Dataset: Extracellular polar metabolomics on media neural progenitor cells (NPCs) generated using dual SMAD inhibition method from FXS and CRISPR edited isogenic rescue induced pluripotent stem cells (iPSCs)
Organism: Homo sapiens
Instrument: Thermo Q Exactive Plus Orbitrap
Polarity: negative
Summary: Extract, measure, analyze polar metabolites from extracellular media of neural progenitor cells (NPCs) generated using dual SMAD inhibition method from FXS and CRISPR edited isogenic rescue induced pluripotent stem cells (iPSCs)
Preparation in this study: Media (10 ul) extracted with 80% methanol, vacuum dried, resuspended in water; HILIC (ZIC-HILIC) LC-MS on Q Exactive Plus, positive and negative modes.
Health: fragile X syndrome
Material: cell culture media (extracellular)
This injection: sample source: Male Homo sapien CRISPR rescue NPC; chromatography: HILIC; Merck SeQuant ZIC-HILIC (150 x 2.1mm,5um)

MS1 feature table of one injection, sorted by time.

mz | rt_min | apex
94.003 | 0.08 | 3.7e5
103.002 | 0.08 | 9.6e4
179.045 | 0.11 | 7.4e4
148.039 | 0.13 | 1.0e5
136.046 | 0.13 | 8.7e4
194.082 | 0.13 | 8.5e4
156.943 | 0.15 | 9.9e4
123.901 | 0.18 | 8.3e4
102.026 | 0.18 | 7.5e4
134.041 | 0.20 | 6.4e5
164.071 | 0.20 | 1.6e5
91.039 | 0.20 | 1.6e5
131.038 | 0.20 | 1.4e5
144.037 | 0.20 | 1.1e5
163.050 | 0.20 | 1.1e5
122.043 | 0.20 | 9.8e4
210.931 | 0.22 | 1.1e5
188.038 | 0.22 | 9.1e4
205.050 | 0.22 | 9.1e4
157.061 | 0.22 | 8.5e4
171.102 | 0.25 | 1.0e5
117.054 | 0.25 | 8.7e4
102.018 | 0.25 | 8.7e4
219.077 | 0.25 | 8.6e4
134.060 | 0.27 | 1.8e5
154.983 | 0.30 | 1.3e5
136.990 | 0.30 | 1.0e5
204.066 | 0.30 | 1.0e5
167.082 | 0.30 | 8.7e4
220.101 | 0.30 | 7.8e4
149.046 | 0.32 | 5.3e5
133.040 | 0.32 | 3.9e5
116.024 | 0.32 | 3.7e5
158.046 | 0.32 | 3.4e5
89.013 | 0.32 | 3.3e5
120.019 | 0.32 | 3.0e5
188.057 | 0.32 | 2.8e5
191.057 | 0.32 | 2.7e5
147.030 | 0.32 | 2.4e5
110.043 | 0.32 | 2.0e5
229.084 | 0.32 | 2.0e5
158.035 | 0.32 | 1.8e5
199.073 | 0.32 | 1.8e5
203.057 | 0.32 | 1.8e5
162.030 | 0.32 | 1.7e5
100.003 | 0.32 | 1.4e5
155.035 | 0.32 | 1.4e5
212.057 | 0.32 | 1.3e5
172.051 | 0.32 | 1.3e5
172.070 | 0.32 | 1.3e5
115.029 | 0.32 | 1.2e5
187.080 | 0.32 | 1.1e5
107.060 | 0.32 | 1.1e5
197.082 | 0.32 | 1.1e5
123.030 | 0.32 | 1.1e5
220.083 | 0.32 | 9.1e4
239.068 | 0.32 | 8.4e4
188.082 | 0.32 | 8.2e4
127.002 | 0.32 | 8.1e4
187.098 | 0.32 | 8.0e4
124.015 | 0.32 | 7.8e4
160.051 | 0.34 | 4.7e5
76.003 | 0.34 | 4.2e5
94.003 | 0.34 | 3.5e5
150.030 | 0.34 | 3.3e5
178.061 | 0.34 | 2.2e5
156.056 | 0.34 | 2.1e5
146.054 | 0.34 | 2.1e5
169.051 | 0.34 | 2.0e5
142.040 | 0.34 | 1.8e5
182.046 | 0.34 | 1.7e5
118.004 | 0.34 | 1.6e5
151.062 | 0.34 | 1.6e5
140.045 | 0.34 | 1.6e5
176.082 | 0.34 | 1.5e5
84.027 | 0.34 | 1.5e5
205.073 | 0.34 | 1.5e5
108.032 | 0.34 | 1.4e5
117.045 | 0.34 | 1.4e5
122.071 | 0.34 | 1.4e5
158.054 | 0.34 | 1.2e5
92.032 | 0.34 | 1.2e5
94.040 | 0.34 | 1.1e5
125.071 | 0.34 | 1.1e5
204.052 | 0.34 | 1.0e5
190.061 | 0.34 | 1.0e5
215.093 | 0.34 | 1.0e5
136.014 | 0.34 | 1.0e5
180.077 | 0.34 | 9.5e4
149.054 | 0.34 | 7.7e4
174.041 | 0.34 | 7.6e4
134.041 | 0.37 | 5.9e5
96.984 | 0.37 | 9.9e4
178.073 | 0.37 | 9.5e4
134.057 | 0.39 | 1.5e5
134.060 | 0.39 | 9.4e4
204.066 | 0.44 | 9.0e4
136.053 | 0.44 | 8.7e4
84.044 | 0.44 | 8.7e4
97.003 | 0.46 | 1.1e5
172.969 | 0.46 | 1.1e5
193.061 | 0.49 | 1.3e5
134.041 | 0.51 | 5.6e5
134.061 | 0.51 | 1.8e5
134.029 | 0.51 | 1.2e5
157.013 | 0.51 | 1.0e5
185.111 | 0.51 | 9.9e4
134.096 | 0.53 | 1.9e5
93.045 | 0.53 | 1.2e5
154.983 | 0.53 | 1.1e5
213.077 | 0.53 | 9.8e4
96.984 | 0.53 | 8.7e4
121.003 | 0.53 | 8.5e4
163.050 | 0.56 | 1.1e5
100.984 | 0.56 | 8.7e4
194.082 | 0.56 | 7.4e4
131.038 | 0.58 | 1.5e5
118.008 | 0.58 | 1.3e5
145.061 | 0.58 | 1.0e5
172.070 | 0.58 | 9.2e4
220.101 | 0.58 | 8.0e4
165.041 | 0.58 | 7.8e4
103.002 | 0.58 | 7.7e4
183.077 | 0.61 | 1.1e5
218.068 | 0.61 | 9.9e4
187.080 | 0.61 | 7.3e4
133.997 | 0.63 | 1.9e5
192.066 | 0.63 | 1.1e5
176.071 | 0.63 | 1.1e5
94.040 | 0.63 | 8.7e4
148.039 | 0.63 | 8.6e4
190.050 | 0.63 | 7.7e4
132.041 | 0.65 | 2.4e5
207.066 | 0.65 | 1.5e5
136.990 | 0.65 | 1.1e5
144.037 | 0.65 | 1.1e5
175.025 | 0.65 | 8.0e4
134.060 | 0.68 | 1.5e5
154.086 | 0.68 | 9.6e4
157.013 | 0.68 | 9.1e4
192.077 | 0.68 | 7.3e4
134.041 | 0.70 | 5.8e5
134.096 | 0.72 | 1.9e5
134.030 | 0.72 | 1.5e5
171.102 | 0.72 | 9.7e4
136.053 | 0.75 | 1.1e5
118.926 | 0.75 | 9.4e4
192.911 | 0.77 | 1.7e5
140.045 | 0.77 | 1.4e5
172.070 | 0.77 | 1.2e5
212.057 | 0.77 | 1.1e5
96.984 | 0.77 | 1.1e5
172.969 | 0.77 | 9.2e4
165.018 | 0.77 | 9.0e4
161.035 | 0.77 | 8.0e4
149.046 | 0.80 | 3.9e5
193.061 | 0.80 | 1.3e5
189.066 | 0.80 | 1.2e5
130.929 | 0.80 | 1.1e5
151.062 | 0.80 | 1.1e5
210.931 | 0.80 | 1.1e5
204.052 | 0.80 | 9.0e4
165.041 | 0.80 | 8.2e4
172.051 | 0.80 | 7.8e4
73.016 | 0.80 | 7.3e4
112.050 | 0.82 | 7.9e5
164.034 | 0.82 | 1.3e5
205.072 | 0.82 | 1.3e5
180.077 | 0.82 | 1.2e5
163.050 | 0.82 | 1.0e5
136.014 | 0.82 | 1.0e5
154.983 | 0.82 | 9.6e4
139.974 | 0.82 | 8.9e4
155.082 | 0.84 | 1.4e5
134.056 | 0.84 | 1.4e5
144.029 | 0.84 | 1.0e5
154.086 | 0.87 | 1.0e5
154.959 | 0.89 | 9.8e4
134.071 | 0.91 | 2.5e5
94.003 | 0.91 | 2.4e5
125.071 | 0.91 | 1.2e5
107.060 | 0.91 | 9.7e4
220.061 | 0.91 | 7.3e4
149.045 | 0.94 | 4.2e5
76.003 | 0.94 | 4.0e5
142.040 | 0.94 | 1.8e5
178.061 | 0.94 | 1.8e5
122.071 | 0.94 | 1.7e5
97.003 | 0.94 | 1.7e5
176.082 | 0.94 | 1.5e5
158.035 | 0.94 | 1.4e5
203.057 | 0.94 | 1.4e5
182.046 | 0.94 | 1.3e5
94.040 | 0.94 | 1.2e5
119.043 | 0.94 | 1.1e5
153.055 | 0.94 | 9.6e4
215.093 | 0.94 | 9.5e4
96.984 | 0.96 | 1.1e5
132.041 | 0.99 | 2.5e5
218.068 | 1.01 | 1.3e5
213.077 | 1.01 | 1.1e5
125.071 | 1.01 | 1.1e5
91.039 | 1.01 | 1.0e5
196.902 | 1.01 | 8.5e4
103.002 | 1.01 | 7.4e4
117.054 | 1.01 | 7.3e4
133.996 | 1.03 | 1.9e5
134.056 | 1.03 | 1.3e5
172.969 | 1.03 | 1.2e5
155.045 | 1.03 | 1.1e5
139.974 | 1.03 | 1.0e5
136.990 | 1.03 | 9.9e4
193.050 | 1.03 | 9.4e4
154.959 | 1.03 | 9.4e4
192.066 | 1.03 | 8.6e4
156.029 | 1.03 | 7.6e4
134.041 | 1.06 | 5.7e5
179.034 | 1.06 | 1.3e5
134.032 | 1.08 | 2.1e5
134.062 | 1.08 | 1.5e5
163.049 | 1.08 | 1.2e5
144.037 | 1.08 | 8.4e4
146.054 | 1.10 | 2.0e5
205.072 | 1.10 | 1.5e5
155.035 | 1.10 | 1.5e5
142.040 | 1.10 | 1.5e5
107.060 | 1.10 | 1.1e5
188.038 | 1.10 | 8.8e4
115.029 | 1.10 | 8.3e4
197.082 | 1.10 | 8.2e4
221.067 | 1.10 | 7.5e4
136.053 | 1.13 | 8.9e4
121.003 | 1.18 | 1.2e5
189.041 | 1.18 | 9.7e4
131.038 | 1.18 | 9.7e4
130.929 | 1.20 | 1.0e5
133.991 | 1.20 | 8.5e4
96.984 | 1.25 | 9.6e4
204.066 | 1.25 | 9.3e4
172.969 | 1.25 | 9.1e4
76.003 | 1.27 | 3.8e5
133.996 | 1.27 | 1.8e5
111.044 | 1.27 | 1.2e5
197.082 | 1.27 | 1.1e5
183.077 | 1.27 | 9.4e4
139.974 | 1.27 | 9.0e4
118.008 | 1.27 | 8.9e4
121.032 | 1.27 | 8.0e4
82.065 | 1.29 | 1.2e5
188.038 | 1.29 | 1.0e5
127.003 | 1.29 | 9.8e4
213.077 | 1.29 | 9.3e4
134.041 | 1.32 | 5.5e5
157.013 | 1.32 | 9.8e4
103.002 | 1.32 | 7.4e4
134.057 | 1.34 | 1.2e5
185.111 | 1.34 | 1.1e5
136.990 | 1.34 | 1.1e5
212.057 | 1.34 | 1.1e5
181.061 | 1.34 | 1.1e5
153.055 | 1.37 | 1.1e5
144.037 | 1.37 | 8.8e4
100.984 | 1.37 | 8.8e4
156.943 | 1.39 | 1.3e5
171.102 | 1.39 | 9.9e4
161.035 | 1.39 | 8.0e4
157.086 | 1.39 | 7.5e4
108.019 | 1.41 | 6.8e5
95.024 | 1.41 | 5.7e5
134.071 | 1.41 | 3.4e5
152.046 | 1.41 | 2.8e5
94.003 | 1.41 | 2.2e5
134.061 | 1.41 | 1.8e5
108.032 | 1.41 | 1.6e5
115.050 | 1.41 | 1.5e5
205.073 | 1.41 | 1.5e5
100.003 | 1.41 | 1.4e5
218.068 | 1.41 | 1.2e5
204.052 | 1.41 | 1.2e5
79.029 | 1.41 | 1.2e5
107.060 | 1.41 | 1.1e5
121.003 | 1.41 | 8.5e4
187.098 | 1.41 | 7.5e4
189.041 | 1.41 | 7.3e4
149.046 | 1.44 | 6.4e5
160.051 | 1.44 | 4.7e5
108.055 | 1.44 | 4.5e5
132.019 | 1.44 | 2.3e5
98.035 | 1.44 | 2.3e5
140.045 | 1.44 | 2.2e5
121.028 | 1.44 | 1.8e5
115.014 | 1.44 | 1.6e5
142.040 | 1.44 | 1.5e5
137.046 | 1.44 | 1.5e5
218.104 | 1.44 | 1.5e5
176.046 | 1.44 | 1.5e5
154.061 | 1.44 | 1.4e5
93.045 | 1.44 | 1.2e5
84.019 | 1.44 | 1.2e5
92.032 | 1.44 | 1.1e5
172.051 | 1.44 | 1.0e5
121.059 | 1.44 | 1.0e5
149.054 | 1.44 | 1.0e5
201.088 | 1.44 | 9.7e4
154.086 | 1.44 | 9.5e4
124.015 | 1.44 | 8.4e4
84.044 | 1.46 | 9.1e4
172.969 | 1.46 | 8.0e4
134.096 | 1.48 | 1.8e5
91.039 | 1.48 | 8.0e4
136.990 | 1.51 | 9.8e4
188.038 | 1.51 | 9.8e4
117.055 | 1.51 | 8.2e4
123.901 | 1.51 | 7.9e4
171.102 | 1.51 | 7.8e4
149.994 | 1.51 | 7.6e4
132.041 | 1.53 | 2.5e5
163.049 | 1.53 | 9.0e4
81.033 | 1.53 | 7.9e4
205.073 | 1.56 | 1.6e5
146.024 | 1.56 | 1.2e5
180.077 | 1.56 | 1.2e5
146.045 | 1.58 | 1.4e5
153.055 | 1.58 | 1.1e5
192.066 | 1.58 | 1.0e5
136.046 | 1.58 | 1.0e5
162.055 | 1.58 | 9.0e4
163.050 | 1.60 | 1.1e5
144.056 | 1.63 | 7.8e5
172.062 | 1.63 | 6.7e5
149.046 | 1.63 | 5.9e5
225.089 | 1.63 | 4.4e5
135.066 | 1.63 | 3.7e5
138.030 | 1.63 | 3.2e5
146.054 | 1.63 | 2.5e5
155.035 | 1.63 | 2.2e5
176.082 | 1.63 | 2.2e5
178.061 | 1.63 | 2.0e5
199.073 | 1.63 | 2.0e5
229.084 | 1.63 | 2.0e5
185.046 | 1.63 | 1.8e5
117.045 | 1.63 | 1.7e5
182.046 | 1.63 | 1.6e5
158.035 | 1.63 | 1.6e5
119.043 | 1.63 | 1.4e5
115.029 | 1.63 | 1.4e5
203.057 | 1.63 | 1.4e5
201.089 | 1.63 | 1.4e5
217.073 | 1.63 | 1.4e5
177.041 | 1.63 | 1.3e5
100.003 | 1.63 | 1.3e5
197.083 | 1.63 | 1.2e5
213.077 | 1.63 | 1.2e5
220.084 | 1.63 | 1.2e5
136.014 | 1.63 | 1.1e5
169.061 | 1.63 | 1.1e5
157.013 | 1.63 | 1.0e5
231.100 | 1.63 | 8.9e4
231.089 | 1.63 | 8.6e4
149.082 | 1.63 | 8.3e4
90.970 | 1.63 | 7.9e4
271.095 | 1.63 | 7.3e4
151.062 | 1.65 | 1.8e5
185.111 | 1.65 | 1.2e5
208.061 | 1.65 | 1.1e5
154.086 | 1.65 | 1.1e5
204.052 | 1.65 | 9.7e4
177.066 | 1.67 | 1.0e5
124.059 | 1.67 | 7.9e4
133.045 | 1.70 | 1.3e5
134.030 | 1.70 | 1.1e5
162.055 | 1.70 | 9.5e4
165.055 | 1.70 | 9.3e4
204.066 | 1.70 | 7.9e4
121.032 | 1.70 | 7.5e4
134.051 | 1.72 | 5.6e5
133.996 | 1.72 | 1.8e5
156.943 | 1.72 | 1.2e5
127.003 | 1.72 | 9.3e4
189.066 | 1.72 | 7.6e4
121.028 | 1.75 | 2.1e5
132.041 | 1.75 | 2.0e5
94.040 | 1.75 | 1.6e5
144.037 | 1.75 | 7.9e4
134.041 | 1.77 | 4.9e5
134.096 | 1.79 | 1.9e5
158.035 | 1.79 | 1.6e5
134.059 | 1.79 | 1.4e5
217.073 | 1.79 | 1.3e5
146.045 | 1.79 | 1.3e5
152.038 | 1.79 | 1.1e5
154.983 | 1.79 | 1.0e5
172.051 | 1.79 | 1.0e5
106.044 | 1.79 | 8.4e4
119.043 | 1.79 | 8.2e4
76.987 | 1.79 | 7.5e4
84.027 | 1.82 | 1.6e5
142.040 | 1.82 | 1.4e5
170.081 | 1.82 | 1.4e5
199.073 | 1.82 | 1.3e5
